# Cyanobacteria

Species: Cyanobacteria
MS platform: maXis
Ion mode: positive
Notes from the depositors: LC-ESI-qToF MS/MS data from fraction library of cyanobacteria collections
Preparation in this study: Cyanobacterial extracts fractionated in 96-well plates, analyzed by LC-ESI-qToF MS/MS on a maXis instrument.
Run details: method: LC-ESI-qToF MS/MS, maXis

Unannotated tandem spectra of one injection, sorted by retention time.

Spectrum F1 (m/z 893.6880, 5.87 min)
207.099 = 54, 320.258 = 52, 371.169 = 63, 373.112 = 59, 424.204 = 56, 425.183 = 52,
487.219 = 61, 505.232 = 56, 597.301 = 66, 663.374 = 55, 678.380 = 63, 689.346 = 100,
717.371 = 54, 731.405 = 66, 735.397 = 75, 736.399 = 83, 749.422 = 64, 801.394 = 54,
807.431 = 65, 813.439 = 61, 859.322 = 54, 873.270 = 59

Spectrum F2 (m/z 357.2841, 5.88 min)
97.099 = 70, 119.083 = 57, 141.128 = 66, 153.174 = 57, 165.163 = 84, 173.093 = 53,
186.109 = 69, 193.056 = 56, 221.179 = 70, 227.132 = 90, 233.131 = 59, 235.110 = 81,
237.091 = 61, 267.171 = 54, 288.921 = 63, 297.108 = 60, 301.131 = 63, 317.046 = 70,
320.253 = 100, 322.111 = 66, 340.195 = 57, 354.216 = 66

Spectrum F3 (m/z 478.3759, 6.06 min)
120.087 = 63, 199.075 = 74, 214.910 = 59, 233.114 = 76, 255.875 = 56, 269.149 = 74,
298.091 = 64, 313.070 = 63, 331.257 = 61, 332.885 = 57, 351.138 = 64, 360.101 = 96,
381.132 = 100, 393.150 = 70, 398.093 = 57, 406.309 = 64, 411.984 = 57, 442.771 = 60,
445.312 = 57, 458.125 = 57, 476.249 = 60, 476.707 = 64

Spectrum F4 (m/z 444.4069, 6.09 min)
163.160 = 60, 175.010 = 52, 241.073 = 66, 265.104 = 53, 287.109 = 55, 287.142 = 49,
311.151 = 55, 317.139 = 49, 325.185 = 51, 332.885 = 54, 335.657 = 69, 339.224 = 52,
359.197 = 55, 377.200 = 54, 387.185 = 57, 388.685 = 75, 394.327 = 52, 409.299 = 65,
429.232 = 53, 441.257 = 100, 441.783 = 60, 442.779 = 51

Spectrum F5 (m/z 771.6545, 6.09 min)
91.901 = 57, 147.044 = 51, 159.114 = 56, 197.139 = 66, 226.951 = 100, 247.185 = 68,
273.143 = 53, 279.147 = 56, 288.932 = 58, 291.148 = 57, 352.747 = 49, 372.247 = 50,
408.080 = 53, 447.237 = 53, 463.288 = 51, 476.181 = 62, 522.225 = 59, 533.190 = 49,
534.831 = 54, 636.955 = 56, 649.302 = 56, 724.394 = 49

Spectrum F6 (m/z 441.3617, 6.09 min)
107.085 = 69, 122.068 = 74, 192.080 = 74, 199.080 = 91, 206.092 = 88, 239.137 = 69,
254.128 = 83, 317.004 = 100, 354.333 = 76, 357.167 = 86, 358.152 = 83, 361.178 = 90,
364.886 = 76, 396.717 = 72, 408.120 = 71, 412.206 = 74, 415.464 = 76, 417.710 = 71,
426.310 = 79, 428.704 = 98, 439.307 = 78, 439.758 = 74

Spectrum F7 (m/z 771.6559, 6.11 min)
161.128 = 66, 213.028 = 72, 226.954 = 100, 243.089 = 64, 245.134 = 67, 269.156 = 67,
275.103 = 66, 289.047 = 81, 291.155 = 69, 317.153 = 91, 346.197 = 64, 362.933 = 66,
400.212 = 94, 485.264 = 81, 539.355 = 63, 557.226 = 90, 637.231 = 72, 637.553 = 76,
640.198 = 66, 644.788 = 69, 664.370 = 73, 768.542 = 64

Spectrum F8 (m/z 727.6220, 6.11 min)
158.958 = 52, 191.109 = 65, 192.935 = 57, 220.941 = 58, 278.141 = 58, 290.100 = 63,
319.173 = 54, 356.187 = 100, 359.219 = 51, 398.820 = 58, 422.253 = 58, 442.143 = 52,
442.235 = 63, 446.093 = 52, 459.276 = 55, 460.923 = 53, 607.114 = 53, 610.142 = 57,
641.353 = 53, 672.679 = 55, 686.392 = 63, 710.305 = 57

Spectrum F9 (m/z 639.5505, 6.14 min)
158.991 = 78, 199.151 = 69, 201.129 = 100, 211.133 = 69, 236.171 = 73, 312.124 = 71,
337.267 = 90, 354.101 = 78, 398.193 = 75, 418.178 = 78, 455.230 = 93, 463.001 = 76,
504.160 = 78, 506.235 = 81, 520.245 = 71, 531.225 = 73, 545.207 = 86, 575.231 = 97,
575.370 = 71, 593.248 = 86, 595.213 = 76, 621.305 = 80

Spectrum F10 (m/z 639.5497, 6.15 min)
121.101 = 64, 153.093 = 63, 181.103 = 58, 187.145 = 61, 226.955 = 100, 311.190 = 62,
314.660 = 64, 359.083 = 57, 373.165 = 59, 416.857 = 62, 425.830 = 64, 471.699 = 63,
516.322 = 58, 543.156 = 58, 551.282 = 64, 590.272 = 59, 609.224 = 58, 610.792 = 63,
616.208 = 59, 629.411 = 72, 637.267 = 66, 639.554 = 62

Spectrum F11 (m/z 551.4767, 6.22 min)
157.097 = 59, 214.118 = 55, 262.948 = 55, 274.098 = 56, 277.117 = 60, 278.178 = 64,
291.233 = 55, 295.192 = 57, 389.671 = 59, 410.217 = 54, 434.205 = 54, 446.135 = 65,
466.231 = 56, 495.238 = 61, 498.240 = 55, 512.680 = 57, 521.116 = 89, 525.250 = 100,
526.987 = 61, 539.087 = 56, 543.656 = 55, 549.820 = 52

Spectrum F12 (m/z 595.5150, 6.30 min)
155.072 = 39, 199.086 = 35, 220.937 = 34, 237.094 = 55, 243.113 = 50, 277.120 = 31,
280.915 = 31, 339.096 = 37, 430.048 = 33, 468.123 = 39, 480.084 = 33, 480.280 = 33,
495.113 = 41, 501.287 = 34, 509.265 = 33, 511.306 = 34, 555.705 = 44, 575.166 = 44,
576.175 = 66, 580.190 = 32, 581.940 = 41, 593.179 = 100

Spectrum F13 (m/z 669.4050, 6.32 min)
109.106 = 28, 147.043 = 37, 158.963 = 23, 169.042 = 25, 185.797 = 26, 205.122 = 28,
386.155 = 24, 489.185 = 23, 511.234 = 29, 521.229 = 25, 533.210 = 49, 551.222 = 28,
553.245 = 85, 554.243 = 58, 567.220 = 77, 582.243 = 100, 583.251 = 86, 584.247 = 60,
585.257 = 24, 622.396 = 24, 638.789 = 23, 667.239 = 52

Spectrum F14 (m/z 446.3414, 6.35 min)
123.112 = 72, 169.026 = 75, 183.025 = 68, 189.934 = 86, 215.112 = 77, 248.127 = 74,
256.114 = 100, 262.096 = 74, 292.024 = 96, 307.135 = 70, 309.062 = 98, 313.863 = 91,
333.171 = 72, 341.147 = 84, 352.862 = 72, 366.084 = 96, 367.192 = 86, 382.177 = 95,
419.705 = 81, 427.242 = 79, 434.225 = 88, 444.320 = 86

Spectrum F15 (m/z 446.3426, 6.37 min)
180.034 = 75, 218.098 = 62, 273.071 = 79, 280.112 = 77, 282.913 = 73, 292.123 = 69,
295.123 = 62, 301.329 = 70, 305.150 = 61, 328.153 = 99, 333.179 = 58, 357.109 = 100,
359.297 = 61, 364.065 = 61, 373.210 = 77, 388.183 = 80, 389.207 = 69, 392.850 = 72,
403.255 = 59, 410.180 = 58, 419.179 = 93, 444.820 = 68

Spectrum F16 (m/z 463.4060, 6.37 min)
117.030 = 30, 135.105 = 26, 182.007 = 28, 216.087 = 27, 219.099 = 43, 243.119 = 30,
266.044 = 31, 287.152 = 27, 297.051 = 27, 333.171 = 41, 337.156 = 41, 344.178 = 34,
366.160 = 27, 377.192 = 100, 391.239 = 27, 410.426 = 27, 411.984 = 25, 419.171 = 36,
420.194 = 25, 451.082 = 29, 460.209 = 25, 461.288 = 31

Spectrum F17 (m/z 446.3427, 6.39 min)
105.066 = 61, 135.052 = 81, 176.073 = 67, 181.055 = 59, 190.099 = 84, 212.070 = 65,
253.120 = 61, 253.807 = 70, 267.136 = 100, 267.914 = 75, 281.059 = 62, 283.111 = 64,
334.662 = 70, 337.113 = 67, 365.160 = 71, 373.192 = 77, 373.268 = 81, 380.181 = 68,
388.133 = 65, 425.341 = 96, 429.223 = 74, 444.369 = 61

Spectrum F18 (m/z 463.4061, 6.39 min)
127.034 = 51, 128.042 = 82, 134.096 = 47, 143.063 = 42, 187.123 = 46, 199.091 = 81,
217.110 = 48, 250.219 = 59, 253.009 = 43, 315.101 = 49, 316.187 = 71, 327.152 = 48,
328.135 = 52, 337.160 = 100, 352.071 = 47, 361.428 = 60, 377.184 = 48, 379.192 = 53,
419.181 = 88, 461.249 = 44, 461.278 = 49, 463.404 = 48

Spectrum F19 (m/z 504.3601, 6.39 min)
119.084 = 78, 153.049 = 86, 165.077 = 69, 171.058 = 75, 215.039 = 62, 232.085 = 73,
243.020 = 70, 245.092 = 80, 252.971 = 70, 289.941 = 83, 299.990 = 67, 303.238 = 64,
309.185 = 64, 332.101 = 81, 381.186 = 69, 422.273 = 77, 431.213 = 70, 439.261 = 84,
457.107 = 62, 485.128 = 73, 486.365 = 66, 487.142 = 100

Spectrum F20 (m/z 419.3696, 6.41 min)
171.082 = 38, 179.102 = 45, 186.069 = 45, 219.102 = 36, 243.831 = 40, 249.147 = 40,
264.842 = 36, 277.008 = 51, 280.189 = 34, 293.132 = 61, 325.151 = 40, 331.145 = 35,
332.936 = 37, 333.168 = 34, 334.175 = 36, 350.889 = 100, 356.945 = 44, 357.170 = 34,
385.235 = 87, 402.149 = 43, 403.203 = 35, 417.265 = 41

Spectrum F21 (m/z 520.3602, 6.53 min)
136.078 = 48, 154.072 = 61, 159.039 = 62, 178.021 = 65, 260.205 = 49, 266.060 = 54,
310.908 = 51, 319.079 = 55, 324.264 = 65, 386.331 = 49, 419.289 = 58, 430.658 = 52,
433.023 = 62, 437.723 = 53, 456.949 = 73, 457.128 = 54, 474.701 = 52, 486.140 = 51,
494.122 = 53, 501.157 = 51, 517.363 = 100, 518.375 = 66

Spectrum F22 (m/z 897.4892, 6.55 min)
183.070 = 15, 211.108 = 23, 251.078 = 20, 263.092 = 16, 275.039 = 18, 321.176 = 15,
371.161 = 17, 487.228 = 16, 520.247 = 19, 556.116 = 16, 614.960 = 16, 661.366 = 16,
702.233 = 17, 760.452 = 18, 853.266 = 19, 854.810 = 17, 879.280 = 54, 880.265 = 48,
884.927 = 20, 893.762 = 16, 895.266 = 100, 895.500 = 61

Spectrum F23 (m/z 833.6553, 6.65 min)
185.064 = 42, 193.091 = 57, 264.121 = 41, 301.087 = 43, 359.055 = 42, 477.220 = 57,
484.808 = 42, 485.206 = 52, 555.278 = 46, 595.286 = 55, 637.306 = 50, 649.306 = 55,
660.391 = 46, 687.373 = 57, 698.432 = 42, 700.398 = 61, 727.365 = 46, 745.383 = 48,
769.406 = 49, 770.423 = 50, 787.422 = 61, 831.446 = 100

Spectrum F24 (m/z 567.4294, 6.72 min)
133.062 = 32, 263.096 = 33, 269.090 = 32, 287.142 = 39, 321.134 = 33, 408.227 = 34,
421.240 = 42, 422.238 = 45, 423.243 = 56, 426.662 = 36, 465.215 = 36, 476.252 = 50,
479.247 = 72, 479.307 = 33, 490.087 = 38, 494.268 = 100, 495.263 = 67, 536.957 = 36,
557.599 = 33, 564.305 = 36, 565.373 = 91, 565.445 = 35

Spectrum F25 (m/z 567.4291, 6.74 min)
240.231 = 20, 323.101 = 20, 362.922 = 18, 372.188 = 17, 407.218 = 36, 421.237 = 72,
422.239 = 39, 461.241 = 19, 465.225 = 28, 465.271 = 18, 479.239 = 100, 480.241 = 20,
494.264 = 60, 495.269 = 78, 496.272 = 25, 503.198 = 19, 522.596 = 17, 538.257 = 20,
551.259 = 20, 552.268 = 21, 565.242 = 34, 565.372 = 38

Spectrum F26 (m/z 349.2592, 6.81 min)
94.068 = 72, 100.110 = 54, 134.097 = 55, 135.048 = 62, 151.146 = 68, 178.184 = 54,
185.097 = 61, 220.137 = 59, 226.100 = 85, 230.888 = 62, 262.146 = 59, 267.947 = 59,
288.924 = 59, 299.210 = 53, 308.256 = 57, 309.242 = 69, 312.237 = 61, 315.265 = 64,
317.282 = 57, 325.220 = 61, 333.279 = 100, 347.216 = 54

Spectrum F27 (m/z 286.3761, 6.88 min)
117.052 = 34, 168.002 = 42, 169.201 = 42, 189.160 = 34, 213.080 = 32, 225.146 = 33,
237.105 = 51, 263.959 = 51, 268.293 = 38, 284.297 = 49, 284.330 = 100

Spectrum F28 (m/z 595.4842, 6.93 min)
135.053 = 68, 135.083 = 68, 209.154 = 80, 252.140 = 75, 288.915 = 70, 307.243 = 71,
319.169 = 68, 323.195 = 68, 329.210 = 66, 427.218 = 75, 459.117 = 70, 479.177 = 86,
497.884 = 73, 504.650 = 82, 505.232 = 71, 508.789 = 100, 528.851 = 77, 535.530 = 79,
537.331 = 93, 550.178 = 93, 592.302 = 73, 593.409 = 71

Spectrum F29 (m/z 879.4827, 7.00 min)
158.965 = 10, 233.121 = 11, 303.187 = 11, 313.028 = 9, 373.107 = 11, 435.163 = 10,
532.293 = 11, 536.292 = 10, 563.234 = 10, 587.197 = 11, 643.220 = 12, 679.155 = 10,
692.393 = 10, 697.785 = 10, 749.028 = 10, 759.208 = 16, 800.211 = 15, 839.305 = 15,
855.255 = 10, 861.255 = 17, 876.596 = 12, 877.262 = 100

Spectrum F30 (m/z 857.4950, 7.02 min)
147.044 = 19, 237.088 = 14, 275.107 = 10, 583.169 = 6, 639.164 = 13, 673.224 = 6,
701.212 = 11, 702.217 = 9, 717.222 = 7, 719.222 = 10, 720.223 = 7, 738.256 = 6,
742.218 = 8, 759.232 = 15, 760.221 = 20, 821.267 = 15, 822.269 = 6, 839.282 = 100,
840.288 = 47, 841.291 = 17, 842.294 = 8, 855.274 = 8

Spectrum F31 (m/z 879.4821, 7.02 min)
135.087 = 27, 157.101 = 24, 181.045 = 23, 263.161 = 24, 301.095 = 27, 304.030 = 24,
404.911 = 28, 411.213 = 23, 467.113 = 24, 538.264 = 23, 585.146 = 24, 587.171 = 23,
759.220 = 72, 799.207 = 38, 800.231 = 56, 834.299 = 33, 855.268 = 24, 861.286 = 26,
862.276 = 51, 868.762 = 26, 877.266 = 100, 877.545 = 25

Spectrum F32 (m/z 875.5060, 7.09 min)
133.069 = 56, 241.191 = 54, 277.081 = 64, 295.189 = 55, 341.092 = 80, 552.824 = 51,
574.171 = 55, 607.309 = 57, 611.169 = 52, 713.217 = 61, 716.207 = 56, 741.249 = 57,
758.209 = 66, 759.222 = 100, 799.214 = 59, 800.216 = 76, 831.496 = 52, 855.278 = 63,
856.647 = 52, 857.288 = 68, 861.280 = 53, 863.492 = 70

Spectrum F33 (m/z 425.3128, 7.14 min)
99.079 = 43, 109.098 = 100, 129.069 = 41, 195.034 = 44, 207.060 = 45, 228.142 = 52,
254.208 = 48, 272.175 = 49, 288.260 = 47, 311.928 = 42, 312.252 = 77, 317.147 = 47,
317.175 = 41, 344.172 = 43, 368.315 = 59, 405.745 = 49, 406.387 = 44, 410.089 = 46,
410.326 = 100, 413.217 = 41, 413.728 = 41, 422.736 = 56

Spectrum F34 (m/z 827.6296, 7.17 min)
219.132 = 4, 219.177 = 3, 249.152 = 4, 288.923 = 4, 309.123 = 3, 345.136 = 4,
347.758 = 4, 365.190 = 13, 369.149 = 3, 374.916 = 3, 397.154 = 3, 413.278 = 3,
425.215 = 100, 426.219 = 16, 427.221 = 8, 519.287 = 4, 535.285 = 4, 545.211 = 3,
590.260 = 3, 633.324 = 6, 669.411 = 3, 718.275 = 3

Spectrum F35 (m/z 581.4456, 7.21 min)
135.076 = 19, 159.110 = 21, 174.078 = 23, 262.140 = 19, 297.165 = 21, 341.130 = 19,
378.206 = 20, 421.235 = 58, 422.247 = 37, 435.250 = 24, 437.275 = 21, 478.247 = 21,
479.234 = 30, 481.551 = 20, 485.672 = 21, 493.262 = 35, 494.266 = 100, 495.271 = 64,
537.247 = 24, 552.266 = 27, 553.280 = 86, 554.281 = 32

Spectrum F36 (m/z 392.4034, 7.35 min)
94.026 = 13, 136.074 = 24, 150.090 = 14, 164.103 = 13, 178.084 = 14, 203.125 = 13,
220.164 = 42, 221.173 = 100, 222.167 = 20, 222.184 = 23, 235.189 = 13, 236.160 = 17,
250.176 = 31, 265.190 = 24, 278.203 = 13, 290.207 = 28, 304.225 = 19, 311.114 = 13,
374.305 = 47, 375.311 = 15, 376.308 = 15, 390.261 = 18

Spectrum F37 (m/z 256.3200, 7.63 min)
70.939 = 56, 79.958 = 66, 103.079 = 89, 143.957 = 72, 158.119 = 75, 183.996 = 59,
188.980 = 69, 189.168 = 81, 195.914 = 41, 200.196 = 69, 201.084 = 56, 207.162 = 58,
212.125 = 62, 212.993 = 66, 213.924 = 64, 216.152 = 100, 237.187 = 55, 238.261 = 70,
241.045 = 69, 243.123 = 62, 254.004 = 66

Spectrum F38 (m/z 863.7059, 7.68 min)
165.023 = 35, 186.042 = 33, 201.039 = 57, 220.119 = 31, 243.084 = 45, 371.162 = 31,
373.113 = 44, 385.186 = 53, 401.168 = 35, 463.339 = 37, 549.344 = 33, 593.302 = 66,
595.313 = 33, 625.320 = 31, 648.355 = 42, 665.353 = 51, 703.393 = 39, 729.396 = 37,
775.425 = 54, 819.311 = 31, 827.483 = 64, 861.497 = 100

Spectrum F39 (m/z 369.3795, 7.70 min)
55.965 = 23, 116.055 = 22, 131.092 = 23, 134.068 = 22, 159.124 = 22, 196.096 = 21,
223.167 = 20, 234.081 = 24, 252.867 = 20, 274.137 = 20, 285.109 = 25, 287.149 = 20,
305.909 = 25, 307.840 = 20, 308.105 = 23, 313.215 = 29, 319.347 = 22, 327.233 = 20,
344.710 = 29, 352.365 = 20, 364.783 = 20, 367.237 = 100

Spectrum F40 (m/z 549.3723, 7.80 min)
133.884 = 11, 181.103 = 11, 288.920 = 11, 391.202 = 12, 419.224 = 14, 420.225 = 14,
420.257 = 11, 421.235 = 25, 424.209 = 12, 433.196 = 31, 435.194 = 12, 447.214 = 22,
448.220 = 30, 449.230 = 15, 461.197 = 15, 461.251 = 11, 463.206 = 16, 492.223 = 19,
493.257 = 20, 494.262 = 20, 521.253 = 100, 522.257 = 37

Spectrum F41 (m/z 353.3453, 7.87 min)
106.076 = 41, 142.156 = 52, 179.183 = 54, 184.163 = 40, 194.061 = 57, 198.185 = 48,
227.125 = 53, 263.240 = 45, 264.234 = 43, 265.201 = 37, 275.155 = 37, 280.262 = 89,
281.268 = 52, 283.217 = 46, 288.945 = 41, 296.279 = 46, 311.196 = 42, 316.239 = 100,
325.107 = 48, 331.296 = 64, 338.336 = 74, 341.716 = 38

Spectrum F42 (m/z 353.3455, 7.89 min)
96.093 = 67, 97.045 = 55, 99.086 = 69, 140.139 = 57, 143.087 = 53, 145.098 = 68,
147.083 = 65, 177.123 = 55, 227.129 = 60, 235.911 = 63, 245.225 = 100, 249.153 = 69,
261.806 = 84, 282.873 = 57, 288.920 = 95, 290.272 = 61, 318.288 = 55, 324.218 = 55,
331.336 = 61, 333.309 = 63, 335.248 = 67, 351.291 = 56

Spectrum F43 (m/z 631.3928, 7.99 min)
158.968 = 38, 211.031 = 35, 226.952 = 43, 263.118 = 41, 445.404 = 34, 497.192 = 39,
498.206 = 41, 499.202 = 43, 537.222 = 57, 538.218 = 52, 539.169 = 49, 555.232 = 75,
556.244 = 75, 573.252 = 40, 581.216 = 100, 600.225 = 38, 607.662 = 42, 609.267 = 50,
611.381 = 50, 613.243 = 56, 623.742 = 40, 629.824 = 36

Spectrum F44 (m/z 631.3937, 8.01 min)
131.086 = 68, 158.966 = 54, 193.098 = 59, 263.122 = 55, 275.110 = 66, 281.082 = 63,
352.272 = 54, 358.671 = 56, 409.383 = 54, 440.300 = 56, 503.240 = 56, 515.377 = 62,
527.320 = 56, 532.850 = 63, 534.253 = 85, 537.231 = 62, 540.217 = 82, 572.233 = 99,
581.222 = 100, 582.224 = 55, 587.259 = 85, 603.195 = 65

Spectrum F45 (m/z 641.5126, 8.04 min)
139.096 = 61, 143.082 = 68, 149.060 = 64, 156.945 = 68, 174.902 = 69, 213.106 = 78,
231.065 = 61, 232.913 = 57, 246.079 = 60, 275.123 = 58, 288.922 = 63, 331.228 = 60,
458.201 = 100, 458.832 = 57, 488.838 = 67, 575.130 = 64, 584.930 = 56, 621.275 = 75,
622.699 = 71, 626.458 = 64, 639.264 = 89, 639.332 = 58

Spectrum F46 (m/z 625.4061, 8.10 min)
448.257 = 29, 451.207 = 27, 465.228 = 35, 466.231 = 41, 492.209 = 28, 493.223 = 27,
493.256 = 60, 494.269 = 33, 503.237 = 38, 504.250 = 36, 509.215 = 27, 521.248 = 34,
522.258 = 36, 537.246 = 28, 538.254 = 100, 539.257 = 47, 547.231 = 35, 565.240 = 72,
566.253 = 50, 607.253 = 26, 608.251 = 41, 623.252 = 55

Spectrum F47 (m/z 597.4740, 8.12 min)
97.029 = 100, 185.150 = 84, 202.087 = 82, 215.065 = 75, 216.071 = 91, 271.150 = 91,
275.086 = 75, 283.261 = 75, 303.151 = 82, 314.300 = 85, 336.116 = 84, 347.141 = 96,
365.273 = 82, 381.120 = 73, 436.962 = 91, 475.303 = 76, 509.266 = 82, 545.647 = 98,
548.756 = 95, 554.036 = 75, 575.769 = 76, 595.690 = 84

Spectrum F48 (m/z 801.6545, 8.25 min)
151.899 = 47, 226.947 = 54, 243.079 = 74, 370.210 = 48, 373.116 = 60, 385.183 = 98,
424.917 = 60, 449.182 = 47, 475.230 = 54, 482.207 = 57, 492.272 = 78, 497.242 = 57,
498.236 = 100, 513.214 = 56, 563.275 = 61, 564.282 = 56, 673.396 = 63, 674.403 = 90,
688.419 = 53, 713.379 = 56, 783.471 = 59, 799.462 = 77

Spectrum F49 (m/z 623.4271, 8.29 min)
476.219 = 22, 477.227 = 41, 486.203 = 33, 503.240 = 51, 504.243 = 33, 515.244 = 51,
516.246 = 21, 517.225 = 27, 521.254 = 28, 522.252 = 25, 531.236 = 89, 532.242 = 34,
533.250 = 27, 549.245 = 31, 550.257 = 67, 551.263 = 100, 552.268 = 26, 559.233 = 91,
560.239 = 33, 577.240 = 26, 605.273 = 59, 606.277 = 26

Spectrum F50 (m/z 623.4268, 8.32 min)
475.211 = 25, 476.221 = 32, 477.224 = 40, 478.234 = 17, 485.232 = 30, 503.240 = 43,
504.247 = 25, 515.244 = 32, 517.220 = 21, 521.249 = 38, 522.253 = 16, 531.237 = 79,
532.239 = 56, 549.248 = 39, 550.254 = 100, 551.263 = 90, 552.269 = 27, 559.232 = 55,
560.235 = 50, 577.243 = 26, 605.276 = 79, 606.273 = 40

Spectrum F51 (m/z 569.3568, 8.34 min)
91.050 = 63, 97.027 = 72, 121.096 = 60, 158.958 = 60, 226.952 = 69, 227.957 = 69,
233.041 = 66, 248.943 = 55, 288.948 = 55, 294.935 = 100, 339.135 = 82, 366.918 = 57,
404.070 = 61, 430.922 = 69, 433.102 = 73, 452.896 = 67, 456.958 = 58, 481.248 = 64,
518.099 = 75, 524.281 = 75, 537.000 = 66, 558.400 = 60

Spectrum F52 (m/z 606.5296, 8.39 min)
128.062 = 26, 220.934 = 25, 226.949 = 27, 261.005 = 26, 335.132 = 40, 408.747 = 27,
421.239 = 27, 466.875 = 23, 472.926 = 25, 476.250 = 23, 477.358 = 23, 503.245 = 32,
531.241 = 25, 532.254 = 39, 550.255 = 50, 559.230 = 100, 560.228 = 26, 591.267 = 76,
592.251 = 61, 593.278 = 28, 603.406 = 34, 604.430 = 28

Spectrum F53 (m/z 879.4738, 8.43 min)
132.990 = 74, 158.960 = 70, 221.141 = 54, 266.180 = 71, 300.165 = 48, 303.158 = 64,
338.011 = 49, 359.927 = 60, 387.129 = 50, 502.329 = 64, 547.214 = 49, 553.244 = 48,
629.184 = 51, 656.826 = 49, 694.662 = 50, 756.119 = 49, 759.213 = 63, 802.431 = 51,
808.926 = 61, 860.267 = 54, 876.505 = 61, 877.272 = 100

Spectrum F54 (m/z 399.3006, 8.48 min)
140.153 = 71, 165.852 = 71, 171.118 = 73, 178.111 = 84, 213.161 = 71, 229.235 = 64,
244.191 = 87, 262.928 = 67, 281.216 = 56, 299.232 = 69, 301.145 = 65, 307.857 = 71,
315.875 = 80, 317.181 = 91, 338.077 = 100, 340.360 = 100, 354.006 = 75, 357.165 = 78,
364.201 = 69, 392.728 = 76, 397.481 = 64, 397.751 = 78

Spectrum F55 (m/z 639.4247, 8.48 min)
422.244 = 30, 449.235 = 30, 452.209 = 42, 466.232 = 82, 475.230 = 46, 477.245 = 34,
491.207 = 40, 493.254 = 48, 494.260 = 61, 503.239 = 66, 521.258 = 46, 523.237 = 33,
523.253 = 49, 524.224 = 32, 537.252 = 57, 538.257 = 100, 539.259 = 44, 548.235 = 50,
563.248 = 35, 565.235 = 72, 566.243 = 47, 637.266 = 34

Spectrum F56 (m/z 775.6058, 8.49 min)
138.090 = 11, 147.043 = 10, 158.960 = 8, 185.136 = 7, 226.952 = 9, 257.258 = 7,
262.844 = 11, 293.826 = 7, 399.211 = 100, 400.209 = 25, 401.216 = 20, 449.245 = 7,
476.906 = 10, 479.800 = 8, 494.542 = 9, 549.278 = 7, 566.899 = 7, 594.175 = 8,
627.125 = 7, 668.015 = 6, 759.471 = 7

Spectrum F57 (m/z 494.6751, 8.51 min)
139.826 = 41, 158.961 = 42, 184.885 = 42, 226.953 = 100, 268.031 = 48, 271.337 = 62,
288.922 = 75, 288.952 = 54, 311.242 = 51, 317.022 = 49, 338.191 = 76, 356.944 = 43,
382.831 = 52, 399.205 = 46, 399.273 = 44, 468.902 = 57, 469.911 = 40, 481.152 = 73,
483.249 = 44, 492.293 = 43, 492.774 = 40

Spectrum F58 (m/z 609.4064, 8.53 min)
177.114 = 31, 226.957 = 32, 284.908 = 38, 368.081 = 29, 420.231 = 36, 443.248 = 29,
449.258 = 29, 456.193 = 29, 475.219 = 38, 476.219 = 92, 477.228 = 64, 485.237 = 46,
514.257 = 34, 521.256 = 33, 531.240 = 100, 549.254 = 51, 550.255 = 84, 559.231 = 73,
576.391 = 32, 583.833 = 40, 591.201 = 38, 591.266 = 72

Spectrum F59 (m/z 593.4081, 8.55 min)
231.164 = 18, 429.223 = 15, 433.238 = 20, 448.219 = 21, 460.227 = 26, 461.233 = 30,
477.287 = 15, 487.253 = 36, 488.260 = 24, 492.247 = 25, 505.225 = 22, 508.417 = 18,
520.251 = 24, 533.253 = 100, 533.331 = 17, 534.261 = 53, 536.251 = 17, 564.240 = 21,
565.280 = 19, 566.264 = 15, 591.257 = 92, 591.366 = 16

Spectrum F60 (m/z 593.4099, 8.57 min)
433.240 = 5, 445.202 = 6, 446.208 = 5, 447.220 = 21, 459.217 = 6, 459.255 = 4,
460.225 = 22, 461.232 = 23, 462.239 = 10, 474.239 = 5, 487.246 = 7, 492.250 = 5,
493.262 = 5, 505.223 = 18, 533.254 = 100, 533.329 = 5, 534.258 = 38, 535.259 = 10,
561.245 = 6, 564.234 = 7, 565.281 = 4, 566.278 = 6

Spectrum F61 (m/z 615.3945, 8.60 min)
213.117 = 9, 229.184 = 9, 277.143 = 8, 301.076 = 9, 306.173 = 9, 311.256 = 8,
334.182 = 9, 334.673 = 12, 341.069 = 8, 447.221 = 10, 485.307 = 10, 510.204 = 13,
539.240 = 100, 540.172 = 10, 540.248 = 27, 541.255 = 9, 578.355 = 10, 583.223 = 22,
612.263 = 9, 613.345 = 22, 613.386 = 13, 613.512 = 10

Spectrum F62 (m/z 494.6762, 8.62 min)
90.975 = 42, 177.112 = 59, 226.953 = 100, 235.135 = 37, 242.281 = 68, 271.315 = 35,
288.918 = 43, 310.912 = 36, 320.158 = 37, 349.235 = 58, 356.908 = 34, 405.119 = 47,
452.228 = 37, 480.782 = 36, 484.156 = 34, 485.851 = 41

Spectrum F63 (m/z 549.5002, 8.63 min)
98.938 = 10, 119.049 = 7, 144.153 = 7, 147.045 = 100, 148.048 = 25, 169.081 = 8,
172.009 = 9, 187.892 = 9, 221.078 = 9, 262.274 = 9, 267.172 = 7, 337.127 = 9,
345.949 = 8, 373.157 = 8, 414.856 = 8, 491.239 = 10, 517.724 = 8, 518.358 = 7,
531.407 = 10, 532.369 = 13, 546.376 = 7, 547.411 = 9
